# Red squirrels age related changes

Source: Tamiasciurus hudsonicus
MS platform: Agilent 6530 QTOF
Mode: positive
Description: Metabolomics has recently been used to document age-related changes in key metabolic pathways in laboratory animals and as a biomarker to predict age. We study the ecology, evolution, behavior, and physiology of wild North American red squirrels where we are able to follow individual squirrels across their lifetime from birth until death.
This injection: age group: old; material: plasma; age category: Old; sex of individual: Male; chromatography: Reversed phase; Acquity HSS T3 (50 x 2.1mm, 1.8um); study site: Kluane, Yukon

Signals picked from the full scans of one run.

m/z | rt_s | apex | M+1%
146.117 | 185 | 2.3e4 | 9
220.118 | 203 | 6.5e4 | 12
242.100 | 203 | 3.1e4 | 13
922.010 | 213 | 2.5e4 | 20
169.047 | 217 | 3.7e4 | -
217.105 | 220 | 2.0e4 | -
229.074 | 221 | 2.5e4 | -
205.097 | 221 | 1.5e6 | 14
188.071 | 221 | 6.9e5 | -
189.069 | 221 | 5.6e5 | 11
207.219 | 221 | 7.6e4 | -
411.182 | 221 | 4.7e4 | 28
227.080 | 221 | 3.6e4 | -
409.187 | 221 | 3.0e4 | 32
215.097 | 230 | 2.8e4 | 14
157.083 | 234 | 2.2e4 | 8
220.120 | 237 | 2.6e5 | 12
244.155 | 249 | 2.4e4 | 15
147.057 | 269 | 3.6e4 | 10
114.092 | 275 | 2.4e5 | 9
136.074 | 275 | 1.5e5 | 8
227.176 | 275 | 4.8e4 | 14
249.157 | 275 | 3.2e4 | 14
202.048 | 295 | 3.3e4 | -
180.066 | 296 | 3.5e4 | 11
261.131 | 297 | 2.5e4 | 13
125.986 | 320 | 3.0e4 | -
263.118 | 321 | 5.3e4 | 15
121.051 | 328 | 1.3e6 | 7
139.062 | 328 | 1.2e6 | 8
922.010 | 345 | 3.6e4 | 22
305.158 | 368 | 2.4e4 | 15
227.090 | 373 | 3.6e4 | 10
121.051 | 377 | 6.6e4 | 7
922.010 | 377 | 5.6e4 | 19
209.079 | 388 | 2.5e4 | 11
169.087 | 388 | 2.1e4 | 12
516.272 | 395 | 1.1e5 | 30
251.104 | 397 | 5.2e4 | -
197.115 | 407 | 7.9e4 | 10
273.182 | 415 | 2.1e4 | -
349.185 | 429 | 2.7e4 | 13
242.176 | 448 | 2.4e4 | 15
147.057 | 468 | 2.1e4 | 12
241.105 | 475 | 6.1e4 | -
393.210 | 483 | 2.3e4 | 17
251.104 | 498 | 3.6e4 | 18
329.140 | 519 | 6.3e5 | 20
715.274 | 519 | 3.9e5 | 43
283.134 | 519 | 3.3e5 | 20
311.129 | 519 | 2.8e5 | 21
369.132 | 519 | 2.0e5 | 20
285.149 | 519 | 1.6e5 | 20
267.139 | 519 | 1.0e5 | 21
364.177 | 519 | 9.5e4 | 22
343.155 | 519 | 4.7e4 | 24
712.263 | 519 | 4.5e4 | 84
239.144 | 519 | 4.0e4 | 19
265.123 | 519 | 2.3e4 | 22
331.155 | 544 | 6.6e4 | 21
371.148 | 544 | 2.8e4 | 22
303.160 | 545 | 4.7e4 | 21
366.192 | 545 | 2.0e4 | 24
244.191 | 584 | 2.0e4 | 15
166.086 | 591 | 2.1e4 | -
564.311 | 608 | 3.7e4 | 34
185.115 | 614 | 3.0e4 | 10
922.010 | 621 | 5.0e4 | 20
229.141 | 623 | 2.8e4 | 11
121.051 | 625 | 6.1e4 | -
229.141 | 632 | 2.1e4 | 12
190.086 | 636 | 2.0e4 | 14
392.704 | 651 | 2.2e4 | 45
211.095 | 657 | 1.0e5 | 9
171.102 | 658 | 3.8e4 | 12
223.095 | 668 | 2.9e4 | -
504.253 | 677 | 2.8e4 | 29
217.048 | 679 | 2.4e4 | 13
230.175 | 718 | 2.8e4 | 15
171.138 | 778 | 2.0e4 | -
133.065 | 824 | 2.5e4 | 11
230.049 | 824 | 2.1e4 | -
241.142 | 831 | 2.8e4 | -
225.111 | 836 | 2.7e4 | 14
385.199 | 842 | 4.2e4 | 22
363.218 | 843 | 1.3e5 | 22
211.131 | 865 | 5.0e4 | -
139.112 | 865 | 2.0e4 | 12
192.139 | 891 | 5.5e5 | 12
214.121 | 891 | 1.3e5 | 15
239.127 | 898 | 2.9e4 | 12
253.142 | 914 | 3.6e4 | 13
158.154 | 927 | 3.0e4 | 11
328.249 | 929 | 3.0e4 | 21
179.107 | 943 | 5.2e4 | 11
277.142 | 956 | 2.7e4 | 17
255.160 | 956 | 2.1e4 | 14
266.173 | 960 | 5.2e4 | -
244.192 | 960 | 4.5e4 | 14
226.181 | 960 | 3.2e4 | 17
228.197 | 979 | 2.2e4 | 15
277.180 | 994 | 2.4e4 | 19
409.163 | 998 | 2.6e4 | 26
141.959 | 999 | 4.1e4 | -
295.153 | 1001 | 2.5e4 | 17
175.112 | 1010 | 3.2e4 | 14
353.231 | 1018 | 2.0e4 | 21
359.220 | 1024 | 2.1e4 | 24
251.127 | 1031 | 3.3e4 | 14
300.200 | 1048 | 2.5e4 | -
333.169 | 1048 | 2.0e4 | 20
195.102 | 1052 | 2.7e5 | 11
167.070 | 1052 | 3.5e4 | 10
386.291 | 1057 | 2.4e4 | 25
279.100 | 1070 | 2.1e4 | 20
550.314 | 1077 | 5.0e4 | 29
550.315 | 1085 | 5.0e4 | 29
239.163 | 1089 | 3.1e4 | 16
552.331 | 1090 | 2.1e4 | 36
337.106 | 1099 | 3.9e4 | 18
554.247 | 1111 | 2.8e4 | 30
538.281 | 1111 | 5.8e4 | 31
498.289 | 1112 | 1.0e5 | 30
480.279 | 1112 | 5.2e4 | 31
462.268 | 1112 | 2.4e4 | 34
357.204 | 1113 | 2.2e4 | 22
459.201 | 1115 | 2.3e5 | 25
137.060 | 1115 | 1.1e5 | 9
454.245 | 1115 | 8.2e4 | 27
313.093 | 1115 | 2.9e4 | 23
261.185 | 1115 | 2.8e4 | 22
437.207 | 1116 | 1.6e5 | 25
415.213 | 1116 | 8.0e4 | 27
302.216 | 1116 | 5.0e4 | 20
432.239 | 1116 | 3.6e4 | 28
238.087 | 1116 | 2.6e4 | 27
367.246 | 1132 | 2.2e4 | 21
198.186 | 1134 | 3.8e4 | 16
220.168 | 1134 | 2.1e4 | -
125.987 | 1136 | 8.9e4 | -
84.960 | 1137 | 3.2e4 | -
84.961 | 1145 | 3.1e4 | -
141.959 | 1150 | 3.8e4 | -
125.987 | 1152 | 9.2e4 | -
249.130 | 1157 | 2.7e5 | 15
191.126 | 1157 | 1.3e5 | 14
209.137 | 1157 | 9.8e4 | 14
223.152 | 1157 | 8.1e4 | 16
135.066 | 1157 | 5.9e4 | 11
153.076 | 1157 | 4.8e4 | -
244.174 | 1157 | 2.3e4 | -
141.908 | 1158 | 3.6e4 | -
461.216 | 1166 | 1.8e5 | 24
439.234 | 1166 | 6.9e4 | 26
137.060 | 1166 | 6.5e4 | 10
456.260 | 1166 | 5.0e4 | 26
263.201 | 1166 | 2.7e4 | 19
239.094 | 1166 | 2.4e4 | 27
418.317 | 1166 | 4.2e4 | 27
299.201 | 1168 | 8.0e4 | 21
141.959 | 1173 | 3.8e4 | -
333.205 | 1179 | 4.0e4 | 23
445.332 | 1181 | 7.4e4 | 31
503.336 | 1181 | 4.9e4 | 32
331.190 | 1187 | 2.5e4 | 21
235.170 | 1191 | 2.0e4 | 16
534.320 | 1192 | 2.0e4 | 34
481.354 | 1202 | 5.7e5 | 31
503.336 | 1202 | 2.1e5 | 30
983.680 | 1202 | 1.1e5 | 64
565.306 | 1202 | 2.8e4 | 33
351.217 | 1202 | 2.1e4 | 24
464.284 | 1208 | 4.1e4 | 30
333.205 | 1208 | 1.9e5 | 19
311.223 | 1208 | 7.6e4 | 20
293.212 | 1208 | 6.9e4 | 19
281.173 | 1212 | 1.1e5 | 15
365.231 | 1213 | 2.3e4 | 22
301.216 | 1214 | 3.0e4 | 23
335.220 | 1215 | 1.3e5 | 19
263.163 | 1215 | 2.6e4 | 16
387.215 | 1215 | 2.0e4 | 25
225.149 | 1219 | 3.5e4 | 15
303.208 | 1221 | 2.0e4 | 21
365.231 | 1227 | 2.1e4 | 24
381.262 | 1231 | 2.3e4 | 22
179.143 | 1232 | 3.6e4 | 13
301.217 | 1237 | 1.4e5 | 21
365.137 | 1237 | 2.2e4 | 25
349.235 | 1238 | 3.1e4 | 21
365.229 | 1238 | 2.6e4 | 21
319.227 | 1241 | 4.9e4 | 24
359.220 | 1241 | 3.4e4 | 24
333.206 | 1246 | 6.0e4 | 21
301.143 | 1249 | 1.2e5 | 18
279.162 | 1249 | 3.0e4 | 17
373.235 | 1251 | 3.6e4 | 24
289.157 | 1252 | 2.8e4 | 14
335.127 | 1253 | 5.3e4 | 22
301.142 | 1258 | 1.9e5 | 18
279.162 | 1258 | 4.2e4 | 18
205.086 | 1258 | 2.6e4 | 13
315.196 | 1262 | 2.2e4 | 22
424.343 | 1269 | 3.3e4 | 27
301.217 | 1273 | 1.0e5 | 20
293.210 | 1274 | 3.7e4 | 17
265.178 | 1277 | 7.1e4 | 16
357.205 | 1277 | 5.3e4 | 20
339.251 | 1278 | 2.5e4 | 21
347.223 | 1281 | 1.0e5 | 21
325.237 | 1281 | 2.9e4 | 20
349.235 | 1281 | 2.7e4 | -
657.398 | 1283 | 2.6e4 | 41
400.343 | 1285 | 5.0e4 | 27
269.210 | 1288 | 4.5e4 | 15
379.247 | 1288 | 2.9e4 | 26
657.399 | 1289 | 4.5e4 | 39
421.234 | 1291 | 6.3e4 | 19
399.252 | 1291 | 2.7e4 | 20
339.194 | 1294 | 4.4e4 | 21
349.235 | 1294 | 1.8e5 | 21
207.174 | 1294 | 3.5e4 | 15
293.210 | 1294 | 2.5e4 | 19
335.219 | 1294 | 2.1e4 | 22
325.238 | 1295 | 1.1e5 | 21
313.235 | 1295 | 3.7e4 | 18
347.221 | 1295 | 3.3e5 | 20
426.358 | 1295 | 6.8e4 | 26
671.451 | 1295 | 2.7e4 | 41
307.227 | 1295 | 2.1e4 | -
279.232 | 1296 | 8.9e4 | 19
641.440 | 1296 | 2.1e4 | 42
295.226 | 1296 | 9.9e4 | 19
379.245 | 1296 | 2.6e4 | 25
317.209 | 1297 | 1.8e5 | 18
277.215 | 1297 | 2.0e4 | -
84.960 | 1299 | 3.7e4 | -
468.309 | 1299 | 5.7e4 | 25
357.262 | 1299 | 2.9e4 | 19
319.225 | 1300 | 1.1e5 | 19
317.210 | 1302 | 1.7e5 | 20
295.227 | 1302 | 8.4e4 | 19
335.220 | 1303 | 6.0e4 | -
401.289 | 1303 | 2.4e4 | -
379.248 | 1304 | 4.3e4 | 25
494.325 | 1304 | 2.1e4 | 30
373.236 | 1305 | 3.9e4 | -
429.298 | 1305 | 3.7e4 | 27
125.987 | 1306 | 1.0e5 | -
445.314 | 1306 | 2.1e4 | 28
199.169 | 1307 | 3.0e4 | 15
309.205 | 1308 | 2.4e5 | 18
143.960 | 1308 | 2.1e4 | -
357.278 | 1309 | 2.2e4 | 27
321.240 | 1309 | 9.6e4 | 19
343.225 | 1310 | 1.2e5 | 22
380.256 | 1310 | 6.0e4 | 21
303.232 | 1310 | 4.6e4 | 26
280.159 | 1311 | 3.2e4 | 18
339.159 | 1311 | 3.0e4 | 18
347.220 | 1311 | 2.2e5 | 19
379.246 | 1312 | 3.1e4 | -
701.424 | 1312 | 2.0e5 | 39
518.326 | 1312 | 1.6e5 | 29
385.204 | 1312 | 9.1e4 | -
540.306 | 1312 | 6.1e4 | 31
363.221 | 1312 | 6.1e4 | 22
643.421 | 1312 | 5.6e4 | 40
679.440 | 1312 | 2.8e4 | 44
482.326 | 1313 | 2.4e4 | 28
679.442 | 1313 | 2.3e4 | 54
319.225 | 1313 | 1.9e5 | 19
301.276 | 1315 | 1.8e5 | 22
401.252 | 1315 | 8.6e5 | 21
379.272 | 1315 | 5.5e5 | 20
779.425 | 1315 | 5.2e5 | 39
396.297 | 1315 | 1.7e5 | 21
697.461 | 1315 | 5.1e4 | 40
417.219 | 1315 | 4.5e4 | 21
795.387 | 1315 | 3.9e4 | 43
211.088 | 1315 | 3.4e4 | -
193.076 | 1315 | 2.9e4 | 10
587.332 | 1315 | 2.9e4 | 64
279.292 | 1315 | 2.0e4 | 21
801.403 | 1315 | 2.0e4 | 44
373.236 | 1317 | 3.7e4 | 22
431.316 | 1318 | 2.1e4 | 31
125.986 | 1318 | 8.9e4 | -
319.225 | 1319 | 1.1e5 | 21
297.243 | 1319 | 3.0e4 | -
643.419 | 1320 | 1.1e5 | 39
520.341 | 1321 | 1.2e6 | 29
542.324 | 1321 | 4.2e5 | 28
279.647 | 1321 | 8.7e4 | 29
539.314 | 1321 | 2.4e4 | 55
544.340 | 1322 | 3.1e5 | 31
482.325 | 1322 | 2.3e5 | 25
566.322 | 1322 | 8.9e4 | 31
504.307 | 1322 | 8.0e4 | 26
291.647 | 1322 | 2.1e4 | 29
619.421 | 1323 | 1.6e5 | 39
341.210 | 1323 | 8.2e4 | 23
601.409 | 1323 | 5.4e4 | 40
478.293 | 1323 | 4.6e4 | 27
641.403 | 1323 | 6.4e5 | 39
502.295 | 1324 | 3.1e4 | 32
385.292 | 1324 | 2.7e4 | 22
84.960 | 1325 | 3.4e4 | -
416.375 | 1325 | 2.9e4 | -
143.959 | 1325 | 2.8e4 | -
429.320 | 1326 | 1.1e5 | 23
184.986 | 1326 | 2.4e4 | -
337.237 | 1326 | 2.0e4 | 25
321.241 | 1326 | 1.0e5 | 19
281.248 | 1326 | 2.4e4 | 20
473.347 | 1327 | 1.2e5 | 26
468.391 | 1327 | 2.7e4 | 30
517.372 | 1327 | 6.7e4 | 29
279.648 | 1328 | 1.1e5 | 29
539.314 | 1328 | 8.0e4 | 59
288.634 | 1328 | 2.5e4 | 33
542.323 | 1328 | 6.3e5 | 29
798.978 | 1328 | 3.5e4 | 85
548.300 | 1328 | 2.7e4 | 59
520.342 | 1329 | 3.4e6 | 30
544.341 | 1329 | 8.0e5 | 31
566.323 | 1330 | 1.3e5 | 31
568.338 | 1330 | 3.8e4 | 30
551.313 | 1330 | 3.0e4 | 60
997.626 | 1330 | 2.9e4 | 56
561.397 | 1330 | 2.6e4 | 34
478.295 | 1330 | 1.2e5 | 25
291.647 | 1330 | 2.1e4 | 32
502.295 | 1331 | 5.7e4 | 29
500.276 | 1331 | 2.1e4 | 27
991.673 | 1331 | 1.1e5 | 54
527.311 | 1331 | 2.4e4 | 55
496.341 | 1332 | 1.2e6 | 28
518.323 | 1332 | 3.1e5 | 26
267.647 | 1332 | 5.4e4 | 30
293.247 | 1332 | 2.0e4 | -
508.340 | 1333 | 5.1e4 | 30
530.322 | 1333 | 2.0e4 | 32
393.232 | 1333 | 3.4e4 | 23
410.259 | 1333 | 2.3e4 | -
807.441 | 1333 | 2.0e4 | 42
415.214 | 1334 | 2.0e5 | 21
281.216 | 1334 | 3.7e4 | -
323.255 | 1334 | 2.3e4 | 23
546.359 | 1335 | 3.4e4 | 31
331.226 | 1335 | 2.9e5 | 20
309.243 | 1335 | 9.2e4 | 20
333.240 | 1335 | 4.0e4 | 22
84.960 | 1335 | 2.9e4 | -
125.986 | 1336 | 7.3e4 | -
875.481 | 1336 | 5.3e4 | 53
184.985 | 1336 | 2.5e4 | 8
387.252 | 1336 | 2.0e4 | 23
321.241 | 1336 | 8.9e4 | 20
650.402 | 1336 | 3.3e4 | 37
143.959 | 1336 | 3.0e4 | -
672.385 | 1336 | 2.2e4 | 42
267.647 | 1337 | 9.8e4 | 28
518.322 | 1338 | 6.5e5 | 26
515.312 | 1338 | 7.8e4 | 55
762.976 | 1338 | 3.7e4 | 88
610.371 | 1338 | 3.5e4 | 35
496.341 | 1339 | 4.1e6 | 29
991.672 | 1339 | 2.5e6 | 56
567.282 | 1340 | 2.2e4 | -
522.357 | 1340 | 3.3e5 | 29
483.384 | 1340 | 2.6e4 | 37
454.293 | 1340 | 2.6e4 | 25
501.395 | 1340 | 2.2e4 | 36
423.363 | 1340 | 2.2e4 | 35
441.372 | 1340 | 2.0e4 | 34
685.430 | 1341 | 1.1e5 | 42
655.336 | 1341 | 2.7e4 | 46
699.362 | 1341 | 2.4e4 | 46
546.356 | 1341 | 1.9e5 | 30
568.338 | 1342 | 6.1e4 | 31
594.378 | 1342 | 2.9e5 | 33
648.386 | 1343 | 1.4e5 | 34
357.240 | 1343 | 5.1e4 | 24
616.358 | 1343 | 3.0e4 | 36
317.247 | 1343 | 2.4e4 | 24
570.355 | 1343 | 7.9e4 | 33
125.986 | 1343 | 5.3e4 | -
592.337 | 1343 | 3.7e4 | 33
84.960 | 1343 | 2.2e4 | -
704.412 | 1344 | 2.6e4 | 38
718.427 | 1344 | 2.0e4 | 43
636.387 | 1344 | 3.3e4 | 35
682.425 | 1344 | 2.2e4 | 40
429.314 | 1344 | 2.2e4 | 28
541.328 | 1346 | 7.9e4 | 57
522.356 | 1346 | 3.1e6 | 31
544.338 | 1346 | 6.4e5 | 28
802.000 | 1346 | 3.4e4 | 90
550.314 | 1346 | 3.4e4 | 58
